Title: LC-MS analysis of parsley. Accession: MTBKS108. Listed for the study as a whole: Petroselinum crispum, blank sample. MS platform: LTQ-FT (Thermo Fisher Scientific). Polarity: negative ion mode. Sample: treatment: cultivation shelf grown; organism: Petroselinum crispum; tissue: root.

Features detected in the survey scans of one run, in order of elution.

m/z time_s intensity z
788.5689 661 1.4e4 -
388.7979 661 1.3e4 -
614.6900 661 1.3e4 -
470.7613 663 6.5e4 -
538.7485 663 6.3e4 -
622.7096 663 6.2e4 -
644.6401 663 6.1e4 -
386.7999 663 5.5e4 -
348.8441 663 4.8e4 -
774.6582 663 4.0e4 -
712.6272 663 3.7e4 -
454.7873 663 3.4e4 -
302.8385 663 3.4e4 -
606.7362 663 3.1e4 -
728.6007 663 3.1e4 -
876.5951 663 3.0e4 -
612.6921 663 3.0e4 -
880.5496 663 2.9e4 -
858.6200 663 2.9e4 -
646.6378 663 2.6e4 -
814.5594 663 2.2e4 -
630.6633 663 2.1e4 -
696.6533 663 2.1e4 -
472.7595 663 2.0e4 -
370.8259 663 2.0e4 -
692.6940 663 1.8e4 -
722.6445 665 5.7e4 -
706.6709 665 4.9e4 -
790.6324 665 4.8e4 -
212.9204 665 4.6e4 -
874.5934 665 4.1e4 -
556.7209 665 4.1e4 -
640.6816 665 4.1e4 -
690.6970 665 3.8e4 -
708.6685 665 3.6e4 -
958.5549 665 3.5e4 -
724.6421 665 3.4e4 -
792.6302 665 3.4e4 -
624.7073 665 3.1e4 -
892.5659 665 2.9e4 -
808.6044 665 2.8e4 -
522.7751 665 2.8e4 -
1028.5432 665 2.8e4 -
944.5800 665 2.5e4 -
974.5293 665 2.4e4 -
1110.5087 665 2.2e4 -
860.6187 665 2.1e4 -
776.6591 665 1.9e4 -
608.7343 665 1.5e4 -
333.0588 667 4.4e4 -
348.8956 667 2.9e4 -
1044.5157 667 2.5e4 -
636.7236 667 2.1e4 -
368.5037 667 1.6e4 -
1010.5728 667 1.3e4 -
502.5067 667 1.3e4 -
670.7658 667 1.2e4 -
768.7016 669 7.3e4 -
952.5996 669 7.0e4 -
516.8185 669 6.3e4 -
936.6246 669 5.9e4 -
364.8695 669 5.5e4 -
618.7514 669 5.2e4 -
534.7902 669 4.4e4 -
298.8802 669 3.7e4 -
668.7670 669 3.4e4 -
752.7286 669 3.3e4 -
836.6891 669 3.2e4 -
594.8672 669 2.9e4 -
1104.5473 669 2.6e4 -
518.8167 669 2.6e4 -
1004.6126 669 2.5e4 -
602.7779 669 2.4e4 -
1122.5202 669 2.3e4 -
450.8292 669 2.2e4 -
342.9836 669 2.1e4 -
584.8060 669 2.0e4 -
838.6873 669 1.5e4 -
674.7076 669 1.5e4 -
954.5972 671 7.1e4 -
968.5732 671 7.0e4 -
600.7799 671 7.0e4 -
770.6999 671 5.9e4 -
466.8032 671 5.9e4 -
786.6732 671 5.4e4 -
970.5717 671 5.1e4 -
1052.5354 671 5.1e4 -
854.6622 671 5.0e4 -
212.9211 671 4.8e4 -
1036.5614 671 4.6e4 -
938.6237 671 4.5e4 -
1022.5848 671 4.4e4 -
382.8416 671 4.2e4 -
1054.5340 671 3.9e4 -
720.6834 671 3.8e4 -
603.0037 671 3.7e4 -
1020.5865 671 3.6e4 -
686.7382 671 3.6e4 -
432.8571 671 3.6e4 -
1038.5604 671 3.4e4 -
1120.5233 671 3.4e4 -
280.9082 671 3.3e4 -
920.6516 671 2.9e4 -
789.6694 671 2.9e4 -
510.9068 671 2.4e4 -
1106.5460 671 2.4e4 -
1108.1017 671 2.3e4 -
804.6456 671 2.3e4 -
888.6063 671 2.3e4 -
972.5688 671 2.0e4 -
675.7077 671 1.8e4 -
743.6949 671 1.7e4 -
500.8444 671 1.7e4 -
614.2019 671 1.6e4 -
788.6711 671 1.5e4 -
776.6884 671 1.5e4 -
940.6200 671 1.5e4 -
692.7275 671 1.4e4 -
820.7157 671 1.4e4 -
1129.4257 674 2.5e4 -
921.2532 674 2.3e4 -
368.5092 674 2.2e4 -
516.7280 674 1.8e4 -
1120.6252 676 6.3e4 -
808.6127 676 5.7e4 -
614.1912 676 5.2e4 -
790.6416 676 5.2e4 -
1127.6538 676 5.1e4 -
584.7634 676 5.0e4 -
1122.3741 676 4.7e4 -
675.7564 676 4.7e4 -
481.1364 676 4.5e4 -
690.9611 676 4.5e4 -
690.7065 676 3.2e4 -
671.9675 676 3.2e4 -
845.0870 676 3.2e4 -
674.4886 676 3.2e4 -
502.5205 676 2.5e4 -
1142.4595 676 2.3e4 -
840.1507 676 2.2e4 -
345.4861 676 2.0e4 -
611.6084 676 2.0e4 -
1028.5508 676 1.8e4 -
921.2679 676 1.8e4 -
745.5444 676 1.6e4 -
327.6914 676 1.6e4 -
449.3821 676 1.5e4 -
747.0940 678 6.7e4 -
748.6492 678 6.6e4 -
518.7744 678 6.5e4 -
677.0288 678 6.2e4 -
560.3244 678 5.8e4 -
686.6959 678 5.8e4 -
561.1989 678 5.6e4 -
706.6795 678 5.3e4 -
860.5848 678 5.1e4 -
690.9529 678 4.6e4 -
847.0781 678 4.5e4 -
552.7721 678 4.3e4 -
518.4664 678 4.3e4 -
518.8404 678 4.2e4 -
1058.5015 678 4.2e4 -
1010.5340 678 3.9e4 -
846.0815 678 3.8e4 -
483.0757 678 3.8e4 -
613.6962 678 3.5e4 -
500.8025 678 3.5e4 -
668.7242 678 3.2e4 -
568.7896 678 3.2e4 -
636.7353 678 3.1e4 -
622.7193 678 3.1e4 -
520.7190 678 3.1e4 -
792.6403 678 2.9e4 -
345.4790 678 2.7e4 -
561.6373 678 2.6e4 -
559.4526 678 2.6e4 -
516.2332 678 2.6e4 -
860.6274 678 2.3e4 -
480.8148 678 2.3e4 -
519.9660 678 2.3e4 -
448.2616 678 2.3e4 -
368.5143 678 2.2e4 -
484.8282 678 2.2e4 -
449.9441 678 1.9e4 -
517.5956 678 1.9e4 -
749.4295 678 1.8e4 -
652.7505 678 1.8e4 -
481.7811 678 1.8e4 -
1044.5268 678 1.7e4 -
350.8516 678 1.3e4 -
967.4336 680 7.3e4 -
348.8536 680 7.3e4 -
516.9754 680 7.1e4 -
959.6870 680 5.8e4 -
614.1826 680 5.3e4 -
563.8390 680 5.2e4 -
774.6259 680 4.9e4 -
724.6520 680 4.7e4 -
654.7068 680 4.7e4 -
610.5698 680 4.6e4 -
638.6928 680 4.6e4 -
552.7652 680 4.4e4 -
1060.5005 680 4.4e4 -
839.1699 680 4.3e4 -
1381.8644 680 4.1e4 -
738.6665 680 3.9e4 -
942.5489 680 3.9e4 -
966.1336 680 3.9e4 -
1028.5084 680 3.9e4 -
1343.9004 680 3.9e4 -
976.5376 680 3.8e4 -
776.6231 680 3.7e4 -
479.8522 680 3.7e4 -
944.5463 680 3.6e4 -
264.8922 680 3.6e4 -
820.6315 680 3.5e4 -
1354.0232 680 3.5e4 -
690.6622 680 3.4e4 -
751.7803 680 3.2e4 -
1026.5097 680 3.1e4 -
480.4933 680 3.1e4 -
1348.9418 680 3.1e4 -
518.0928 680 3.0e4 -
570.7458 680 2.9e4 -
560.7615 680 2.7e4 -
517.3474 680 2.7e4 -
450.5079 680 2.7e4 -
434.8128 680 2.7e4 -
310.8978 680 2.6e4 -
774.6679 680 2.6e4 -
562.5160 680 2.6e4 -
1110.4715 680 2.6e4 -
519.5902 680 2.5e4 2
910.6036 680 2.5e4 -
559.8883 680 2.5e4 -
480.1726 680 2.3e4 -
520.3420 680 2.2e4 -
960.9691 680 2.2e4 -
536.8002 680 1.9e4 -
1105.4720 680 1.7e4 -
448.5411 680 1.7e4 -
957.1320 680 1.7e4 -
670.7150 680 1.6e4 -
450.2259 680 1.6e4 -
501.0166 680 1.6e4 -
451.0731 680 1.5e4 -
180.9305 680 1.4e4 -
425.1985 680 1.2e4 -
974.5392 682 5.8e4 -
602.7356 682 5.7e4 -
673.2257 682 4.8e4 -
483.7257 682 3.5e4 -
482.1041 682 3.4e4 -
615.7983 682 3.2e4 -
1105.4991 682 3.0e4 -
1144.4595 682 2.8e4 -
554.7320 682 2.5e4 -
606.0745 682 2.4e4 -
841.1331 682 2.4e4 -
527.0750 682 1.8e4 -
565.6131 682 1.4e4 -
1124.1288 684 5.8e4 -
1125.8887 684 4.2e4 -
690.9397 684 3.8e4 -
614.1714 684 3.8e4 -
552.7579 684 2.9e4 -
789.6415 684 2.6e4 -
482.4272 684 2.5e4 -
564.7247 684 2.3e4 -
1118.8820 684 2.0e4 -
345.4742 684 2.0e4 -
368.5047 684 1.7e4 -
520.9704 684 1.7e4 -
844.0959 684 1.5e4 -
325.1537 684 1.5e4 -
552.7434 687 1.6e4 -
564.2816 689 1.6e4 -
225.0618 691 3.1e4 -
225.0609 691 2.6e4 -
1107.8377 691 1.2e4 -
312.0936 695 2.5e4 -
267.9628 695 1.5e4 -
303.0234 697 4.5e4 -
269.0514 697 3.2e4 -
416.0359 697 1.3e4 -
488.1254 699 4.1e4 -
245.0432 699 4.1e4 -
526.0815 699 3.3e4 -
445.0833 699 2.4e4 -
601.1386 699 2.3e4 -
277.1154 699 2.3e4 -
483.0392 699 1.8e4 -
265.0678 699 1.4e4 -
474.1461 699 1.2e4 -
145.0614 701 2.8e4 -
243.0383 701 2.8e4 -
325.1250 701 2.6e4 -
653.0731 701 1.7e4 -
316.0549 701 1.6e4 -
539.1123 701 1.4e4 -
453.0555 701 1.4e4 -
243.0289 701 1.3e4 -
453.0648 703 4.2e4 -
501.1571 703 3.3e4 -
615.1171 703 3.0e4 -
278.0994 703 2.5e4 -
491.0208 703 1.2e4 -
243.0388 705 6.8e4 -
235.0572 705 4.7e4 -
434.0376 705 2.2e4 -
614.1903 705 2.1e4 -
851.3592 707 2.4e4 2
191.0666 707 2.0e4 -
997.4300 707 1.7e4 -
1070.9651 707 1.4e4 -
1021.4762 710 4.8e4 2
487.1779 710 4.4e4 1
875.4066 710 4.1e4 2
1094.5111 710 3.9e4 2
924.3950 710 1.8e4 2
1241.0806 710 1.4e4 -
811.2820 710 1.3e4 -
802.3720 712 4.0e4 -
329.0867 712 3.8e4 -
948.4401 712 3.4e4 2
191.0669 712 3.2e4 -
1167.5471 712 3.0e4 2
292.1278 712 2.5e4 -
474.1968 712 2.4e4 -
778.3235 712 2.0e4 2
729.3371 712 1.9e4 -
374.1330 712 1.3e4 -
243.0383 715 4.7e4 -
291.1270 715 3.4e4 -
191.0675 715 2.4e4 -
690.9349 715 2.1e4 -
1381.8319 715 1.5e4 -
1105.4781 715 1.4e4 -
789.6374 715 1.4e4 -
294.1668 717 3.3e4 -
346.1384 717 2.8e4 -
235.0573 717 2.2e4 -
338.1568 717 2.0e4 -
385.1461 719 7.2e4 1
614.1463 719 1.8e4 -
146.0455 721 3.9e4 -
293.0987 723 3.7e4 -
269.0514 723 3.0e4 -
605.2413 723 2.3e4 -
416.1408 725 4.8e4 -
330.0705 725 2.7e4 -
606.0738 725 1.9e4 -
445.0991 725 1.4e4 -
227.0764 727 6.4e4 -
331.0547 727 3.3e4 -
565.0471 727 2.5e4 -
375.1144 727 1.9e4 -
403.1485 727 1.6e4 -
427.1220 729 7.1e4 -
195.0512 729 7.0e4 -
146.0455 729 6.9e4 -
355.0879 729 5.9e4 -
225.0610 729 4.1e4 -
146.0461 729 2.9e4 -
480.4948 729 1.9e4 -
391.1091 729 1.9e4 -
1105.4563 729 1.7e4 -
464.0572 729 1.6e4 -
195.0504 731 6.6e4 -
461.1275 731 6.0e4 -
487.1778 731 5.8e4 1
217.0478 731 4.0e4 -
237.0616 731 3.2e4 -
314.1090 731 2.8e4 -
245.0432 731 1.6e4 -
697.2033 731 1.6e4 -
1107.8449 731 1.5e4 -
219.0456 731 1.5e4 -
330.0710 731 1.5e4 -
329.1229 731 1.3e4 -
399.1271 733 5.0e4 -
439.0856 733 4.0e4 -
482.1281 733 2.3e4 -
300.1298 733 1.8e4 -
293.0641 733 1.7e4 -
963.5451 733 1.2e4 -
328.1393 733 1.2e4 -
217.0485 735 3.7e4 -
614.1548 735 2.6e4 -
328.1202 735 2.6e4 -
690.9225 735 2.5e4 -
552.7384 735 2.0e4 -
502.4919 735 1.5e4 -
314.1452 735 1.4e4 -
346.1176 737 3.8e4 -
681.1527 737 1.8e4 -
594.2116 737 1.6e4 -
503.1740 739 6.4e4 2
356.1197 739 5.5e4 -
412.1341 739 3.4e4 -
